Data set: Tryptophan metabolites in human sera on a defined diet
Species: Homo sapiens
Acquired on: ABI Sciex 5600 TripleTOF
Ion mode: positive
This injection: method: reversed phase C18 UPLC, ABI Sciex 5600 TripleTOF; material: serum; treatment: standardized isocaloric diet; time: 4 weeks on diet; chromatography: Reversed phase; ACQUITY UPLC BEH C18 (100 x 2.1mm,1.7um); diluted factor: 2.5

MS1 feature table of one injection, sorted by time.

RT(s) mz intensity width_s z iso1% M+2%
161 174.129 5.9e1 62 - - -
161 219.989 5.8e1 21 - - -
161 107.094 4.9e1 37 - - -
161 199.191 4.8e1 32 - - -
163 167.086 2.7e2 23 - - -
163 126.977 1.6e2 23 - - -
163 218.011 1.3e2 11 - - -
163 155.096 1.2e2 67 - - -
163 180.084 1.1e2 11 - - -
163 85.947 5.5e1 34 - - -
163 141.107 5.5e1 30 - - -
163 104.017 5.3e1 39 - - -
163 131.130 4.8e1 48 - - -
163 119.099 4.7e1 46 - - -
166 169.114 3.3e2 14 - - -
166 101.972 1.6e2 34 - - -
166 132.077 1.3e2 41 - - -
166 227.156 9.8e1 14 - - -
166 223.086 9.3e1 78 - - -
166 148.107 4.7e1 16 - - -
168 194.136 3.0e2 28 - - -
168 210.950 1.2e2 23 - - -
168 137.076 1.0e2 28 - - -
168 281.083 8.9e1 34 - - -
168 157.100 8.9e1 11 - - -
168 282.310 5.7e1 21 - - -
168 100.940 5.2e1 62 - - -
168 159.129 5.0e1 18 - - -
168 148.053 3.7e1 44 - - -
170 199.050 6.9e2 7 - - -
170 200.094 1.8e2 18 - - -
170 161.027 1.5e2 23 - - -
170 121.041 1.5e2 14 - - -
170 261.176 1.3e2 23 - - -
170 367.343 1.3e2 9 - - -
170 372.143 1.3e2 28 - - -
170 369.356 1.1e2 16 - - -
170 116.985 9.7e1 9 - - -
170 179.126 8.9e1 32 - - -
170 95.056 7.4e1 34 - - -
170 133.113 4.6e1 16 - - -
170 274.122 4.4e1 16 - - -
170 203.165 3.8e1 21 - - -
173 189.063 7.7e2 7 - - -
173 100.120 4.0e2 14 - - -
173 127.084 3.1e2 7 - - -
173 146.131 2.7e2 12 - - -
173 218.106 1.4e2 16 - - -
173 128.080 1.2e2 23 - - -
173 214.129 6.8e1 32 - - -
173 147.964 6.1e1 25 - - -
173 223.155 5.0e1 21 - - -
177 210.135 6.4e1 30 - - -
180 196.115 1.0e2 11 - - -
182 160.110 5.4e2 7 - - -
182 91.061 3.8e2 9 - - -
182 171.080 2.2e2 14 - - -
182 130.170 1.8e2 9 - - -
182 126.971 1.1e2 16 - - -
182 369.394 9.0e1 16 - - -
184 221.115 6.4e2 9 - - -
184 113.069 2.6e2 9 - - -
184 141.068 2.1e2 7 - - -
184 158.097 1.4e2 18 - - -
184 132.058 6.8e1 11 - - -
186 219.197 3.3e2 11 - - -
186 177.962 2.8e2 11 - - -
186 184.114 2.0e2 25 - - -
186 143.091 1.8e2 23 - - -
186 302.041 1.7e2 14 - - -
186 126.980 1.4e2 21 - - -
186 202.127 1.4e2 48 - - -
186 163.955 1.2e2 16 - - -
186 151.087 1.0e2 32 - - -
186 178.104 9.6e1 21 - - -
186 167.123 9.3e1 11 - - -
186 118.950 5.0e1 21 - - -
186 205.178 4.5e1 23 - - -
186 255.257 3.7e1 16 - - -
186 130.019 3.5e1 25 - - -
189 208.965 3.8e2 14 - - -
189 218.010 3.2e2 12 - - -
189 195.140 1.6e2 16 - - -
189 162.011 7.1e1 21 - - -
189 292.133 6.0e1 16 - - -
191 142.101 6.3e2 16 - - -
191 136.074 4.9e2 16 - - -
191 353.356 4.9e2 9 - - -
191 125.071 4.8e2 12 - - -
191 335.164 4.3e2 9 - - -
191 140.106 4.3e2 14 - - -
191 98.991 3.1e2 14 - - -
191 271.293 2.8e2 12 - - -
191 149.105 2.6e2 14 - - -
191 351.344 2.5e2 14 - - -
191 144.115 2.3e2 23 - - -
191 279.192 2.1e2 16 - - -
191 156.116 2.1e2 14 - - -
191 275.919 2.1e2 14 - - -
191 110.069 2.1e2 23 - - -
191 73.949 1.8e2 14 - - -
191 113.043 1.6e2 18 - - -
191 154.101 1.6e2 7 - - -
191 140.085 1.5e2 9 - - -
191 139.015 1.4e2 9 - - -
191 99.958 1.3e2 9 - - -
191 221.140 1.2e2 34 - - -
191 371.352 1.2e2 11 - - -
191 146.095 1.2e2 16 - - -
191 104.018 1.1e2 9 - - -
191 99.088 1.0e2 16 - - -
191 107.058 1.0e2 16 - - -
191 274.122 9.3e1 21 - - -
191 148.109 8.5e1 39 - - -
191 100.121 8.4e1 18 - - -
191 100.049 8.4e1 12 - - -
191 211.162 8.1e1 21 - - -
191 193.937 7.8e1 14 - - -
191 85.034 7.7e1 7 - - -
191 127.161 6.3e1 9 - - -
191 107.094 5.8e1 14 - - -
191 82.020 5.1e1 12 - - -
193 167.086 3.8e2 16 - - -
193 149.073 3.6e2 12 - - -
193 121.075 2.9e2 9 - - -
193 111.053 1.9e2 18 - - -
193 81.075 1.5e2 11 - - -
193 142.099 1.4e2 21 - - -
193 93.077 8.9e1 12 - - -
193 72.086 6.5e1 28 - - -
193 79.060 5.6e1 18 - - -
193 70.070 5.0e1 32 - - -
193 133.040 4.8e1 21 - - -
196 197.148 3.3e2 11 - - -
196 121.039 2.5e2 16 - - -
196 109.074 2.4e2 14 - - -
196 127.086 2.2e2 7 - - -
196 97.072 9.2e1 25 - - -
196 159.059 6.1e1 18 - - -
196 174.129 5.4e1 16 - - -
198 141.104 2.2e2 16 - - -
198 141.083 7.7e1 21 - - -
198 135.056 6.0e1 18 - - -
200 111.090 1.7e2 14 - - -
200 168.083 1.1e2 32 - - -
200 109.037 7.3e1 28 - - -
200 135.129 6.8e1 32 - - -
200 88.082 5.5e1 32 - - -
203 139.088 5.4e2 11 - - -
203 203.113 4.1e2 21 - - -
203 157.100 2.8e2 18 - - -
203 143.131 1.8e2 16 - - -
203 93.077 1.3e2 11 - - -
203 193.940 8.3e1 57 - - -
203 165.105 6.0e1 28 - - -
203 102.063 4.0e1 21 - - -
205 210.945 4.6e2 21 - - -
205 216.109 3.4e2 11 - - -
205 465.498 3.1e2 18 - - -
205 464.494 2.9e2 21 - - -
205 199.115 2.7e2 11 - - -
205 101.068 2.5e2 7 - - -
205 170.097 2.3e2 18 - - -
205 145.062 1.9e2 30 - - -
205 163.091 1.8e2 14 - - -
205 136.934 1.8e2 30 - - -
205 384.350 1.8e2 14 - - -
205 98.067 1.7e2 11 - - -
205 143.049 1.6e2 25 - - -
205 130.098 1.5e2 18 - - -
205 125.978 1.5e2 23 - - -
205 161.985 1.5e2 23 - - -
205 171.096 1.4e2 30 - - -
205 145.117 1.3e2 9 - - -
205 234.116 1.3e2 28 - - -
205 191.954 1.2e2 23 - - -
205 171.167 1.2e2 21 - - -
205 135.093 1.1e2 14 - - -
205 221.177 1.1e2 37 - - -
205 172.151 1.1e2 25 - - -
205 113.143 9.1e1 21 - - -
205 171.120 8.0e1 32 - - -
205 369.361 7.9e1 14 - - -
205 150.142 7.5e1 37 - - -
205 146.946 6.9e1 18 - - -
205 111.973 6.5e1 14 - - -
205 177.072 5.6e1 23 - - -
205 111.123 5.4e1 21 - - -
207 158.132 1.6e2 69 - - -
209 205.108 2.2e2 25 - - -
209 112.086 1.8e2 23 - - -
209 392.333 1.3e2 14 - - -
209 230.124 8.8e1 53 - - -
209 153.069 8.3e1 25 - - -
209 224.095 7.0e1 23 - - -
209 239.262 6.8e1 48 - - -
209 234.972 6.7e1 14 - - -
209 232.928 5.5e1 12 - - -
209 137.145 4.9e1 18 - - -
209 141.175 4.6e1 28 - - -
